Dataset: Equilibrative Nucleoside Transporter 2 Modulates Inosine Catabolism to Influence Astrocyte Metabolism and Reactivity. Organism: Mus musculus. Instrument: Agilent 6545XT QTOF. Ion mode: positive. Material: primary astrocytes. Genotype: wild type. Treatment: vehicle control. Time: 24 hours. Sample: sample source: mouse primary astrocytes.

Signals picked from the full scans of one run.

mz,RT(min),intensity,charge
650.394,1.36,3.4e2,-
184.179,1.36,2.7e2,-
291.141,1.36,2.5e2,-
313.185,1.37,4.8e2,-
562.343,1.37,3.9e2,-
628.382,1.37,3.2e2,-
227.164,1.38,1.0e3,-
208.170,1.38,7.4e2,-
174.076,1.38,4.6e2,-
181.159,1.38,4.2e2,-
269.159,1.38,4.2e2,-
159.078,1.38,3.7e2,-
193.122,1.38,3.7e2,-
251.982,1.38,3.6e2,-
209.154,1.39,5.9e2,-
213.103,1.39,4.6e2,-
199.191,1.39,4.3e2,-
83.085,1.39,3.5e2,-
137.070,1.39,2.5e2,-
143.117,1.40,7.2e2,-
239.127,1.40,2.8e2,-
225.132,1.40,6.8e2,-
203.139,1.40,3.8e2,-
99.055,1.41,2.7e2,-
146.925,1.41,2.7e2,-
247.115,1.43,4.2e2,-
203.049,1.43,3.9e2,-
111.080,1.44,6.7e2,-
255.091,1.44,4.5e2,-
148.097,1.44,4.2e2,-
129.066,1.44,1.1e3,-
490.285,1.44,2.9e2,-
129.102,1.45,7.1e2,-
169.132,1.45,2.5e2,-
461.133,1.46,5.8e2,-
111.044,1.46,4.9e2,-
258.973,1.46,3.7e2,-
105.071,1.46,2.9e2,-
212.165,1.47,1.2e3,-
404.087,1.47,9.7e2,-
383.989,1.47,7.3e2,-
137.097,1.47,5.1e2,-
385.206,1.47,4.6e2,-
308.139,1.47,4.1e2,-
166.086,1.47,3.6e2,-
152.107,1.47,3.4e2,-
226.928,1.47,3.2e2,-
252.157,1.48,6.6e2,-
446.259,1.48,3.1e2,-
183.102,1.49,6.4e2,-
407.188,1.49,3.5e2,-
336.974,1.49,8.4e2,-
286.994,1.49,3.1e2,-
165.091,1.49,2.6e2,-
153.091,1.50,5.3e2,-
190.994,1.50,5.2e2,-
74.060,1.50,4.8e2,-
447.344,1.50,4.2e2,-
247.019,1.50,4.1e2,-
300.968,1.51,1.2e3,-
116.071,1.51,1.0e3,-
209.989,1.51,3.4e2,-
100.040,1.52,8.5e2,-
263.013,1.52,5.7e2,-
85.028,1.52,2.7e2,-
241.030,1.53,7.4e2,-
421.328,1.53,6.9e2,-
131.118,1.53,6.6e2,-
215.978,1.53,5.9e2,-
88.076,1.53,5.9e2,-
467.245,1.53,5.4e2,-
341.180,1.53,4.9e2,-
306.977,1.53,4.7e2,-
327.179,1.53,3.4e2,-
184.179,1.53,3.3e2,-
165.999,1.54,4.6e2,-
265.031,1.54,4.4e2,-
322.949,1.54,3.6e2,-
250.987,1.54,3.5e2,-
231.170,1.54,5.4e2,-
124.086,1.55,5.3e2,-
363.162,1.55,4.5e2,-
141.091,1.55,4.2e2,-
99.055,1.55,4.2e2,-
449.358,1.55,4.2e2,-
413.265,1.55,2.9e2,-
120.056,1.55,2.5e2,-
213.032,1.58,1.3e3,-
208.100,1.58,3.6e2,-
200.094,1.59,1.0e3,-
168.065,1.59,1.0e3,-
169.133,1.59,3.6e2,-
126.074,1.60,6.6e2,-
149.096,1.60,3.6e2,-
56.049,1.60,3.6e2,-
184.180,1.60,3.1e2,-
222.113,1.61,5.5e2,-
180.102,1.61,4.2e2,-
297.154,1.61,3.5e2,-
114.092,1.61,3.3e2,-
